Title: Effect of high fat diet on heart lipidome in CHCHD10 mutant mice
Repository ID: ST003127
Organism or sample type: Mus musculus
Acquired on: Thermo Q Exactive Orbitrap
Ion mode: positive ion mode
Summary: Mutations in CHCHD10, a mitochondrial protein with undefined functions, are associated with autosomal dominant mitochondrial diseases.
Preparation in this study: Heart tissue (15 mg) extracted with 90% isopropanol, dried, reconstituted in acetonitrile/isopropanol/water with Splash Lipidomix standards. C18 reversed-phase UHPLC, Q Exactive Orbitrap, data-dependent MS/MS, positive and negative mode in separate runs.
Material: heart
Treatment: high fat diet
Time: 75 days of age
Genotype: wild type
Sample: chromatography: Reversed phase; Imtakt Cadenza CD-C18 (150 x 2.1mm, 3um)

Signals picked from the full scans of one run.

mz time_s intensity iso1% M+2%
481.2804 124 3.3e5 - -
365.1567 125 2.8e6 17 6
321.1305 125 1.8e6 12 8
344.2274 125 1.6e6 17 -
277.1043 125 9.6e5 13 10
300.2012 125 8.1e5 - -
283.1746 125 5.0e5 - -
327.2008 125 3.4e5 - -
304.2113 127 5.2e6 17 -
258.0735 127 9.0e5 - -
298.0964 127 8.9e5 12 -
361.1386 127 4.1e5 26 -
359.1031 131 1.5e6 16 10
317.0927 131 6.1e5 10 9
690.4260 131 4.2e5 34 -
500.3060 131 3.5e5 31 -
602.3738 132 8.2e5 35 -
646.3999 132 6.4e5 29 -
558.3478 133 1.2e6 28 -
330.2269 133 8.5e5 19 -
286.2008 133 6.9e5 15 -
579.2769 133 4.4e5 36 -
533.3250 135 1.8e6 31 3
310.2007 135 1.2e6 18 -
480.2773 135 1.0e6 31 -
514.3217 135 1.0e6 29 -
462.2666 135 1.0e6 29 -
470.2955 135 8.8e5 25 -
498.2878 135 7.8e5 29 -
516.2986 135 4.9e5 25 -
535.2510 135 4.6e5 24 -
491.2247 135 4.1e5 19 -
554.2543 135 3.7e5 37 -
426.2690 136 4.8e5 23 -
615.4028 138 3.5e5 30 -
332.2426 140 4.9e6 20 2
1047.9683 140 4.2e5 - -
1123.4041 142 3.5e5 - -
772.4675 142 3.4e5 39 13
399.1441 150 8.1e5 11 -
358.2584 153 2.6e6 23 3
314.2322 154 7.6e5 19 -
384.2740 167 1.1e6 22 3
360.2740 168 6.1e6 21 3
368.2794 177 5.4e5 23 3
583.2544 193 1.1e6 33 7
386.2893 194 5.3e6 24 3
416.2575 194 2.2e6 32 4
342.2632 194 1.3e6 19 -
327.0073 198 3.3e6 12 78
449.3477 198 2.8e6 29 3
414.2144 198 4.7e5 - -
768.5364 198 4.3e5 - -
751.5094 198 4.2e5 - -
769.5390 198 4.1e5 - -
421.3162 199 4.5e6 26 3
331.0013 199 7.9e5 - -
394.2682 199 4.6e5 27 -
372.3187 200 6.0e5 - -
412.3049 206 3.6e6 27 3
453.1666 208 2.7e6 26 8
459.2479 208 7.4e5 33 -
516.3312 208 7.0e5 31 -
546.2801 208 5.5e5 34 -
570.3165 208 5.2e5 39 -
344.2789 209 1.6e6 22 -
502.3155 209 9.6e5 27 4
488.2998 209 5.6e5 32 -
437.1926 209 3.6e5 - -
474.2842 209 3.5e5 36 -
583.2543 213 3.8e6 37 7
343.2950 214 5.2e5 21 -
302.2143 219 7.3e5 18 5
288.2528 221 2.2e6 18 2
388.3051 224 6.5e6 23 3
387.1926 227 2.4e6 21 3
432.2505 227 1.1e6 24 3
425.1483 227 7.5e5 22 5
412.3052 231 6.2e5 - -
370.2947 236 1.6e6 21 3
304.2992 237 4.0e5 24 -
394.2953 238 3.8e5 33 -
429.2660 242 6.6e5 - -
416.3370 242 4.5e5 24 -
368.2789 244 5.7e5 24 -
414.3207 249 4.8e6 27 3
392.2538 249 8.8e5 21 3
493.3743 249 6.7e5 27 6
396.3103 250 9.0e5 24 3
583.2545 258 1.0e6 39 8
385.2732 258 3.6e5 35 -
570.2821 259 2.6e6 32 6
592.2641 259 3.7e5 26 7
478.3211 260 1.7e6 35 6
566.3237 260 5.1e5 34 8
370.2947 264 1.9e6 22 3
542.3236 265 4.4e5 32 4
361.2731 268 6.5e6 26 4
621.3026 268 5.1e6 31 8
440.3363 268 3.2e6 26 -
643.2845 268 2.5e6 31 7
603.2920 268 1.9e6 34 8
638.3291 268 9.9e5 35 8
659.2551 268 6.3e5 36 14
665.2663 268 5.8e5 35 9
442.3534 268 4.3e5 26 -
464.3365 269 1.0e6 28 5
280.2630 269 5.1e5 19 -
298.2736 269 3.7e5 21 -
437.3732 270 4.7e5 28 6
546.2820 271 3.3e5 29 -
337.2732 275 8.1e5 23 3
597.3031 275 4.3e5 34 9
372.3101 283 5.3e6 23 3
468.3081 283 1.2e6 25 4
468.3681 285 7.8e5 26 5
518.3238 286 4.6e6 30 5
288.2529 287 6.1e6 18 2
310.2348 287 1.9e6 17 2
436.3416 287 5.1e5 26 -
396.3104 288 1.4e6 26 4
314.3048 295 6.4e5 20 -
337.2729 298 1.7e6 26 -
466.3523 298 8.3e5 30 -
565.2697 298 7.0e5 - -
509.2864 298 5.3e5 - -
371.3260 298 4.3e5 - -
531.2692 298 4.2e5 - -
472.3409 299 7.0e5 - -
652.2915 301 8.4e5 47 -
624.4656 301 4.6e5 - -
691.2725 301 4.1e5 - -
704.2614 301 4.0e5 - -
386.3255 301 3.8e5 - -
550.3275 302 1.4e6 - -
363.2883 302 6.4e5 27 -
490.2898 302 5.3e5 - -
1157.6514 303 4.9e6 67 29
1173.6251 303 1.0e6 54 -
699.4081 303 8.9e5 44 -
587.3127 303 8.2e5 75 -
710.2769 303 7.9e5 33 -
723.4437 303 4.5e5 - -
626.3909 303 4.4e5 - -
667.2558 303 4.1e5 37 -
670.2617 303 4.0e5 - -
422.3254 304 1.7e6 22 -
675.2980 304 9.2e5 - -
658.3076 304 7.6e5 - -
623.3171 304 4.3e5 - -
398.3254 305 3.4e6 33 -
551.3306 305 7.0e5 - -
800.5702 305 3.8e5 - -
572.2967 310 6.1e5 31 -
756.5447 310 5.8e5 40 -
332.3302 311 1.1e6 29 -
655.3145 311 6.0e5 - -
340.3201 312 1.5e6 16 -
491.2754 312 6.4e5 - -
473.2657 312 3.7e5 - -
1135.6686 313 2.8e6 58 -
1133.6503 313 1.8e6 58 -
712.5194 313 1.2e6 41 -
509.2861 313 1.1e6 29 -
675.4065 313 8.6e5 - -
580.2117 313 4.4e5 - -
582.2097 313 3.8e5 - -
1091.6046 315 4.3e6 62 -
1093.6215 315 4.0e6 61 16
1073.5575 315 2.5e6 43 -
1109.6506 315 1.5e6 97 -
550.3268 315 8.2e5 - -
1108.5809 315 6.8e5 - -
564.2481 316 3.3e6 30 16
1115.6041 316 1.4e6 72 -
1037.6550 316 1.0e6 - -
267.1712 316 8.1e5 - -
1113.5838 316 6.6e5 - -
508.2821 316 4.3e5 - -
596.3328 317 4.9e6 37 -
668.4931 317 1.6e6 - -
444.3570 318 1.1e6 - -
570.2558 318 9.8e5 - -
613.3256 318 4.2e5 - -
651.2981 318 3.7e5 - -
516.3052 319 1.5e6 25 -
532.2798 319 8.6e5 - -
424.3409 320 6.0e6 29 -
624.4655 320 1.3e6 44 -
567.2860 320 7.6e5 - -
486.3783 320 6.8e5 - -
710.5033 320 3.7e5 - -
502.3268 322 1.1e6 - -
1085.6506 322 9.8e5 66 -
1013.6532 322 7.4e5 - -
651.4074 322 4.3e5 - -
1063.6691 323 4.7e6 64 25
1061.6513 323 2.0e6 62 -
666.4766 323 5.2e5 - -
1083.5752 323 4.6e5 69 -
